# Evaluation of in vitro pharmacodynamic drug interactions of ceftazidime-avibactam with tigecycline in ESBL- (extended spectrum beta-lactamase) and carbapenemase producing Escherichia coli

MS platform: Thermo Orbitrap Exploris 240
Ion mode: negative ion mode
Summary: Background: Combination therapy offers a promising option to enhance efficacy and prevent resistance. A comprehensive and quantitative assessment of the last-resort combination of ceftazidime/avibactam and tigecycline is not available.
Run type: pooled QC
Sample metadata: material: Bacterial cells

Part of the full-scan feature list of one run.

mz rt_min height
214.022 3.76 3.6e5
241.120 3.77 1.2e6
65.015 3.77 1.1e6
73.030 3.77 1.1e6
248.925 3.77 6.0e5
325.042 3.78 5.8e5
364.982 3.78 3.7e5
341.016 3.78 2.4e5
152.023 3.78 1.8e5
158.939 3.78 1.1e5
61.018 3.79 2.0e6
159.068 3.79 9.7e4
65.015 3.80 1.4e6
92.025 3.80 1.6e5
65.999 3.80 1.1e5
90.010 3.80 8.8e4
194.974 3.82 3.3e5
366.980 3.82 1.8e5
171.068 3.82 1.6e5
196.972 3.82 1.5e5
236.004 3.84 2.3e5
108.020 3.84 2.2e5
90.010 3.84 1.1e5
252.920 3.84 9.0e4
136.863 3.86 3.9e5
107.036 3.86 1.6e5
145.052 3.86 1.6e5
132.057 3.86 1.5e5
186.079 3.86 1.3e5
157.052 3.86 1.2e5
130.041 3.86 1.2e5
159.068 3.86 9.1e4
61.018 3.87 2.0e6
186.114 3.88 9.9e4
61.018 3.90 1.9e6
141.017 3.90 1.0e6
348.160 3.90 9.5e4
73.030 3.92 1.1e6
65.015 3.92 1.0e6
66.010 3.92 8.7e4
194.974 3.93 2.9e5
109.041 3.94 4.9e5
91.030 3.94 3.7e5
145.052 3.94 3.5e5
107.036 3.94 3.1e5
132.057 3.94 2.6e5
124.052 3.94 2.5e5
130.041 3.94 2.3e5
118.041 3.94 1.9e5
92.025 3.94 1.8e5
133.052 3.94 1.7e5
131.036 3.94 1.6e5
120.057 3.94 1.5e5
159.068 3.94 1.5e5
157.052 3.94 1.5e5
82.030 3.94 1.2e5
148.052 3.94 1.2e5
105.046 3.94 1.1e5
147.068 3.94 1.1e5
136.052 3.94 1.0e5
163.063 3.94 9.6e4
150.067 3.94 8.8e4
123.056 3.94 8.7e4
121.052 3.94 8.5e4
136.863 3.96 6.3e5
117.056 3.97 8.9e4
170.833 3.98 4.3e5
275.011 3.98 1.4e5
141.017 3.99 1.0e6
136.863 3.99 5.1e5
179.038 3.99 1.3e5
137.105 4.00 3.2e5
87.009 4.01 4.6e5
203.940 4.01 3.5e5
130.041 4.01 1.2e5
133.052 4.01 1.0e5
163.908 4.02 8.8e4
106.041 4.03 1.6e6
326.209 4.03 8.5e4
61.018 4.04 1.9e6
170.833 4.04 6.4e5
73.030 4.06 1.0e6
87.009 4.08 6.9e5
116.929 4.08 2.7e5
227.104 4.08 1.0e5
132.868 4.09 2.2e6
170.833 4.09 7.1e5
136.863 4.09 5.4e5
194.906 4.09 3.2e5
316.188 4.09 1.2e5
170.092 4.11 2.1e6
109.041 4.11 4.5e5
145.052 4.11 2.4e5
132.057 4.11 2.3e5
107.036 4.11 2.3e5
107.045 4.11 2.3e5
124.052 4.11 2.2e5
130.041 4.11 1.6e5
131.037 4.11 1.4e5
120.057 4.11 1.4e5
118.041 4.11 1.2e5
159.068 4.11 1.0e5
105.046 4.11 1.0e5
148.052 4.11 9.3e4
205.938 4.12 1.5e5
136.863 4.15 5.2e5
87.009 4.16 8.0e5
304.979 4.16 1.3e5
236.953 4.17 1.2e5
65.015 4.18 6.0e5
145.052 4.18 1.3e5
194.974 4.19 2.2e5
275.011 4.19 9.2e4
227.984 4.19 9.0e4
283.069 4.20 2.5e5
61.018 4.21 1.9e6
106.041 4.22 1.8e6
194.974 4.26 1.9e5
65.015 4.27 7.8e5
61.018 4.31 2.0e6
136.863 4.31 5.5e5
141.017 4.32 1.0e6
179.038 4.32 1.3e5
106.041 4.33 1.2e6
61.018 4.34 2.0e6
133.992 4.34 8.8e4
83.025 4.35 1.1e6
65.015 4.35 1.0e6
109.041 4.35 5.3e5
91.030 4.35 4.3e5
145.052 4.35 3.2e5
107.036 4.35 3.0e5
107.044 4.35 2.7e5
132.057 4.35 2.6e5
124.052 4.35 2.4e5
130.041 4.35 2.3e5
92.025 4.35 2.0e5
157.052 4.35 1.8e5
131.036 4.35 1.8e5
120.057 4.35 1.8e5
159.068 4.35 1.6e5
133.052 4.35 1.6e5
171.068 4.35 1.5e5
118.041 4.35 1.5e5
163.063 4.35 1.4e5
186.079 4.35 1.3e5
65.999 4.35 1.2e5
136.052 4.35 1.2e5
105.046 4.35 1.2e5
148.052 4.35 1.2e5
123.056 4.35 1.0e5
138.067 4.35 1.0e5
150.067 4.35 9.9e4
121.052 4.35 9.8e4
95.025 4.35 9.2e4
134.036 4.35 9.1e4
147.068 4.35 8.9e4
110.036 4.35 8.7e4
349.077 4.36 8.4e4
330.069 4.37 1.4e5
194.974 4.41 2.2e5
169.089 4.41 1.3e5
179.038 4.41 1.1e5
61.018 4.42 2.0e6
136.863 4.42 6.3e5
146.966 4.47 4.8e5
168.836 4.49 6.1e5
261.124 4.52 4.0e5
65.015 4.53 3.7e5
156.991 4.53 3.1e5
146.966 4.54 5.4e5
241.119 4.54 1.7e5
179.038 4.54 1.1e5
137.105 4.56 1.7e6
130.087 4.57 4.7e5
259.076 4.57 1.2e5
61.018 4.59 2.0e6
184.919 4.59 9.0e4
137.105 4.60 1.9e6
168.836 4.60 7.2e5
230.766 4.60 1.3e5
170.833 4.61 1.2e6
136.863 4.61 5.5e5
234.762 4.61 1.3e5
174.827 4.61 1.0e5
249.841 4.61 9.8e4
106.041 4.62 9.2e5
83.025 4.62 5.1e5
65.015 4.62 4.1e5
61.018 4.63 2.0e6
141.017 4.63 1.2e6
146.966 4.63 6.4e5
180.924 4.63 6.2e5
245.845 4.63 2.6e5
174.829 4.63 2.3e5
232.764 4.63 1.8e5
172.830 4.64 5.5e5
182.922 4.66 2.5e5
61.018 4.67 2.0e6
168.836 4.67 7.0e5
106.041 4.67 5.8e5
247.843 4.67 2.7e5
179.038 4.67 1.0e5
199.851 4.69 1.1e5
195.855 4.70 5.7e5
201.848 4.71 1.2e5
197.852 4.72 6.4e5
73.030 4.75 8.2e5
136.863 4.75 5.5e5
179.038 4.75 8.4e4
61.018 4.78 2.1e6
164.072 4.78 1.4e6
146.966 4.79 1.0e6
73.030 4.79 8.8e5
106.041 4.79 7.2e5
153.065 4.79 2.8e5
169.089 4.80 4.1e5
115.040 4.80 2.4e5
170.086 4.81 1.1e5
141.017 4.83 1.3e6
179.038 4.83 1.0e5
146.966 4.85 1.5e6
123.902 4.85 6.5e5
150.042 4.86 1.3e6
73.030 4.90 7.9e5
343.124 4.90 1.5e5
103.040 4.90 1.0e5
170.087 4.91 2.9e5
170.095 4.92 5.4e5
170.098 4.92 2.5e5
170.122 4.92 1.6e5
61.989 4.92 1.2e5
308.127 4.92 9.9e4
355.188 4.92 9.0e4
170.099 4.92 8.7e4
170.101 4.92 8.6e4
255.070 4.93 5.2e5
268.069 4.93 2.7e5
170.063 4.93 1.6e5
363.173 4.94 5.1e5
379.147 4.95 3.1e5
271.043 4.95 9.5e4
169.089 4.96 1.7e6
153.065 4.96 1.3e6
130.087 4.96 7.7e5
136.863 4.96 6.2e5
356.172 4.96 2.5e5
376.153 4.96 2.5e5
171.089 4.96 1.8e5
357.153 4.96 1.0e5
309.951 4.96 9.3e4
146.966 4.97 2.2e6
252.095 4.97 6.2e5
106.041 4.97 4.9e5
648.339 4.97 1.8e5
159.887 4.97 1.7e5
344.058 4.97 1.5e5
626.548 4.97 1.1e5
178.816 4.97 9.7e4
133.992 4.98 9.5e4
238.079 4.98 9.4e4
170.088 4.99 3.6e5
290.099 4.99 1.8e5
332.975 4.99 1.3e5
312.104 4.99 8.9e4
305.956 5.00 5.0e5
303.959 5.00 4.2e5
307.953 5.00 2.6e5
282.252 5.00 1.0e5
649.342 5.00 8.6e4
227.104 5.01 5.2e5
228.051 5.01 9.5e4
598.516 5.01 8.9e4
330.978 5.02 1.6e5
182.922 5.02 1.0e5
141.017 5.04 1.3e6
106.041 5.04 3.6e5
130.087 5.05 1.5e6
73.030 5.05 6.9e5
136.863 5.07 5.3e5
182.921 5.07 1.0e5
146.966 5.08 1.9e6
346.160 5.08 8.6e4
73.030 5.09 7.6e5
330.186 5.09 1.5e5
136.863 5.10 5.0e5
61.989 5.10 9.6e4
136.101 5.14 4.9e5
198.853 5.14 9.3e4
243.062 5.15 3.0e5
179.038 5.17 1.1e5
312.731 5.18 1.0e5
182.922 5.18 8.9e4
61.018 5.19 2.1e6
106.041 5.19 2.6e5
321.057 5.19 9.6e4
146.966 5.20 2.3e6
319.060 5.20 1.7e5
139.109 5.20 8.7e4
306.155 5.20 8.6e4
297.198 5.21 2.8e5
170.833 5.22 8.7e5
212.091 5.22 1.9e5
313.067 5.22 9.4e4
235.082 5.23 3.0e5
343.166 5.23 2.1e5
313.172 5.23 1.5e5
397.151 5.23 8.8e4
146.966 5.24 2.2e6
136.101 5.24 8.4e5
272.968 5.24 1.9e5
137.108 5.24 1.5e5
279.116 5.24 1.3e5
137.126 5.24 9.4e4
219.108 5.25 7.5e5
270.971 5.25 1.8e5
290.181 5.25 1.5e5
295.094 5.25 9.3e4
141.017 5.27 1.3e6
73.030 5.27 6.7e5
106.041 5.30 2.2e5
179.038 5.30 1.2e5
61.018 5.31 2.0e6
164.058 5.31 1.1e5
61.018 5.36 2.1e6
180.924 5.37 6.0e5
147.947 5.37 1.1e5
170.833 5.38 9.7e5
141.017 5.39 1.6e6
168.836 5.39 6.6e5
73.030 5.39 6.3e5
232.764 5.39 1.7e5
156.912 5.41 9.5e4
136.863 5.42 5.4e5
106.041 5.42 2.0e5
230.766 5.42 1.3e5
201.848 5.43 4.3e5
170.833 5.44 1.0e6
203.845 5.44 8.7e4
224.871 5.46 4.8e5
156.991 5.46 4.4e5
83.025 5.46 3.9e5
245.845 5.46 3.3e5
247.843 5.46 3.3e5
234.762 5.46 1.2e5
168.836 5.47 6.3e5
222.874 5.48 5.4e5
182.922 5.48 2.7e5
187.840 5.48 8.8e4
274.093 5.49 5.0e5
227.140 5.51 4.5e5
337.089 5.51 4.1e5
179.038 5.51 1.1e5
136.863 5.52 5.3e5
209.949 5.54 2.0e5
297.244 5.55 9.8e4
156.991 5.56 4.4e5
146.966 5.57 2.1e6
130.087 5.59 1.7e6
136.863 5.60 5.2e5
73.030 5.62 5.3e5
146.966 5.63 2.1e6
198.853 5.63 1.8e5
170.833 5.64 1.2e6
168.836 5.64 7.7e5
172.830 5.64 5.8e5
272.968 5.64 2.2e5
279.116 5.65 1.4e5
174.827 5.65 1.0e5
141.017 5.66 1.4e6
397.152 5.66 1.1e5
295.094 5.66 9.4e4
219.108 5.67 6.7e5
222.082 5.67 2.4e5
111.020 5.67 1.9e5
136.108 5.67 1.3e5
343.166 5.67 1.3e5
136.101 5.69 7.8e5
235.082 5.69 2.6e5
297.198 5.69 1.8e5
270.972 5.69 1.8e5
319.060 5.69 1.8e5
172.832 5.69 1.7e5
313.172 5.69 1.2e5
297.990 5.69 9.9e4
313.067 5.69 8.9e4
162.940 5.69 8.6e4
174.829 5.70 2.5e5
155.010 5.70 1.6e5
274.966 5.70 1.0e5
321.057 5.70 9.8e4
176.826 5.70 9.0e4
61.018 5.71 2.1e6
73.030 5.71 5.2e5
179.038 5.72 1.2e5
156.991 5.73 4.2e5
61.018 5.74 1.9e6
136.863 5.74 5.4e5
136.863 5.78 6.1e5
73.030 5.78 5.1e5
